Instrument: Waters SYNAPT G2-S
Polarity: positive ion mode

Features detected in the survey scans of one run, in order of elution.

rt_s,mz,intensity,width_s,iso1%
1353,503.098,3.9e2,6,-
1353,875.261,7.9e2,2,-
1353,487.499,5.6e2,3,-
1353,1132.296,4.9e2,3,-
1353,763.201,4.5e2,5,-
1355,801.222,7.1e2,2,-
1355,237.054,5.4e2,5,-
1355,258.274,4.3e2,11,-
1356,950.279,5.1e2,2,-
1356,326.371,4.5e2,10,-
1357,141.034,6.2e2,10,-
1357,113.003,4.5e2,5,-
1360,237.022,5.3e2,2,-
1360,984.263,4.3e2,12,-
1360,1098.308,4.2e2,4,-
1361,801.235,5.0e2,5,-
1361,336.094,4.9e2,6,-
1361,326.372,5.3e2,3,-
1361,237.052,4.2e2,6,-
1361,1058.283,3.7e2,5,-
1361,521.974,6.2e2,1,-
1361,466.973,5.0e2,19,-
1361,1128.303,4.9e2,2,-
1361,253.029,3.9e2,2,-
1361,1131.301,5.1e2,6,-
1362,951.260,8.5e2,19,-
1362,230.243,6.1e2,17,-
1363,1025.273,9.0e2,5,-
1363,1196.055,4.2e2,9,-
1363,1100.296,3.8e2,16,-
1363,550.616,6.6e2,10,-
1363,237.056,5.2e2,6,-
1367,836.219,7.8e2,45,-
1367,450.038,5.2e2,28,-
1367,1192.068,4.0e2,7,-
1369,876.257,8.0e2,8,-
1369,910.241,7.5e2,10,-
1371,503.039,6.3e2,31,-
1371,242.279,5.6e2,27,-
1372,1170.324,8.5e2,6,-
1373,984.251,7.6e2,3,-
1373,1173.319,6.1e2,4,-
1373,521.970,4.8e2,10,-
1373,1059.277,4.2e2,5,-
1373,252.030,4.1e2,14,-
1373,415.028,3.8e2,6,-
1373,801.228,8.6e2,25,-
1373,1025.269,4.9e2,4,-
1374,713.051,3.9e2,10,-
1376,751.218,5.4e2,12,-
1376,1130.273,4.7e2,4,-
1376,554.047,4.0e2,5,-
1376,763.204,4.2e2,8,-
1376,835.212,7.3e2,9,-
1376,340.040,5.1e2,23,-
1376,103.019,3.9e2,14,-
1377,539.152,5.5e2,18,-
1377,910.247,5.1e2,10,-
1377,609.040,4.4e2,10,-
1377,689.184,4.3e2,11,-
1377,1192.061,4.0e2,9,-
1380,1025.283,8.2e2,10,-
1382,1132.289,7.8e2,8,-
1382,551.620,4.0e2,5,-
1383,1059.267,5.0e2,14,-
1383,1057.258,5.8e2,6,-
1386,910.232,5.3e2,13,-
1386,952.261,4.1e2,9,-
1386,550.616,8.0e2,32,-
1386,161.042,5.4e2,6,-
1386,710.186,5.2e2,4,-
1386,762.211,4.0e2,6,-
1386,285.328,3.7e2,23,-
1387,1098.281,6.0e2,3,-
1387,119.014,4.6e2,8,-
1388,230.243,4.3e2,9,-
1388,464.975,4.9e2,3,-
1389,539.146,4.2e2,5,-
1389,1057.279,7.9e2,7,89
1389,253.029,5.4e2,7,-
1389,984.245,4.2e2,3,-
1389,836.208,3.9e2,4,80
1389,1026.282,3.9e2,7,-
1390,1172.317,7.6e2,4,-
1390,519.975,6.9e2,10,-
1390,355.062,6.6e2,11,-
1390,1194.060,5.1e2,7,-
1390,362.361,5.1e2,13,-
1390,751.213,5.0e2,7,-
1390,133.029,4.0e2,23,-
1390,263.100,3.9e2,9,-
1390,395.038,3.6e2,7,-
1391,1096.287,7.8e2,5,-
1391,951.268,8.0e2,5,-
1392,1170.319,7.8e2,7,-
1392,909.245,7.0e2,7,-
1392,910.235,6.7e2,17,-
1392,336.045,4.0e2,11,-
1392,1133.295,3.8e2,6,-
1396,1098.309,6.2e2,6,-
1396,763.202,4.0e2,9,-
1396,876.255,7.7e2,11,-
1397,1099.288,4.4e2,10,-
1397,281.045,5.4e2,7,-
1397,237.020,4.9e2,39,-
1397,1169.328,4.8e2,3,-
1397,450.037,4.0e2,8,-
1399,1131.294,6.8e2,5,-
1399,1059.262,3.7e2,4,-
1400,835.228,8.4e2,2,-
1400,1129.274,5.5e2,6,-
1400,1172.316,8.9e2,10,-
1400,877.243,6.8e2,14,-
1400,1171.326,5.9e2,3,-
1400,837.217,4.3e2,2,-
1401,614.171,6.8e2,11,-
1401,1056.259,6.6e2,4,-
1402,466.971,5.1e2,15,-
1402,1058.264,5.8e2,12,-
1404,731.981,4.2e2,6,-
1404,1099.287,4.1e2,7,-
1404,521.970,4.6e2,13,-
1404,1173.312,4.5e2,5,-
1404,950.250,5.5e2,2,-
1404,607.046,4.7e2,5,-
1404,837.219,4.3e2,5,-
1404,733.978,4.0e2,14,-
1404,442.052,3.9e2,15,-
1404,285.325,4.1e2,1,-
1408,1131.285,7.6e2,21,-
1410,1172.305,6.0e2,9,-
1410,951.267,6.6e2,5,-
1410,466.976,6.2e2,6,-
1410,265.045,4.2e2,24,-
1411,910.229,5.1e2,8,-
1411,1100.303,4.6e2,13,-
1411,877.252,4.4e2,10,-
1411,415.026,4.0e2,16,-
1411,521.971,6.4e2,10,-
1411,802.230,4.1e2,16,-
1413,258.275,4.9e2,5,-
1413,487.491,4.8e2,3,-
1414,751.218,4.4e2,5,62
1414,1128.300,6.4e2,13,-
1414,1131.298,5.3e2,4,-
1414,230.243,4.7e2,9,-
1414,115.019,4.5e2,11,-
1414,442.047,3.8e2,7,-
1414,523.972,3.8e2,5,-
1415,1098.304,8.9e2,6,-
1415,1024.265,6.9e2,4,-
1416,614.173,7.0e2,6,-
1416,487.502,3.9e2,3,-
1416,952.262,3.8e2,26,-
1417,519.127,4.6e2,41,-
1418,910.238,8.5e2,12,-
1418,688.194,5.3e2,6,-
1418,281.043,4.4e2,6,-
1418,442.168,4.2e2,6,-
1418,951.260,7.7e2,13,-
1418,836.227,4.7e2,12,-
1420,614.167,8.6e2,30,-
1420,984.258,7.5e2,2,-
1420,1057.282,6.8e2,9,-
1420,1057.257,4.4e2,7,-
1420,503.096,3.8e2,8,-
1421,362.362,5.9e2,14,-
1421,466.972,5.0e2,11,-
1422,909.247,8.3e2,8,-
1422,519.974,6.0e2,16,-
1423,448.045,4.3e2,6,-
1424,1170.321,8.0e2,5,-
1424,762.194,7.1e2,8,-
1424,391.046,5.4e2,7,-
1424,442.050,5.0e2,13,-
1424,985.252,3.8e2,11,-
1425,1132.284,5.5e2,13,-
1427,1198.051,3.6e2,5,-
1427,951.267,7.6e2,4,-
1427,119.014,3.9e2,13,-
1428,1058.269,6.3e2,21,-
1428,346.175,6.0e2,4,-
1428,340.041,4.0e2,8,-
1430,801.230,8.0e2,3,-
1430,910.249,3.8e2,8,-
1431,1099.294,6.0e2,14,-
1431,1170.298,4.5e2,4,-
1431,984.259,6.2e2,1,-
1431,338.043,4.6e2,3,-
1431,59.060,4.5e2,2,-
1431,801.221,6.8e2,3,-
1431,258.274,4.4e2,5,-
1431,182.186,4.0e2,18,-
1432,1056.253,5.3e2,2,-
1432,152.116,4.1e2,3,-
1432,877.231,4.0e2,2,-
1432,985.254,4.0e2,8,-
1432,268.294,3.7e2,21,-
1432,951.258,8.6e2,6,-
1432,1171.306,8.2e2,3,-
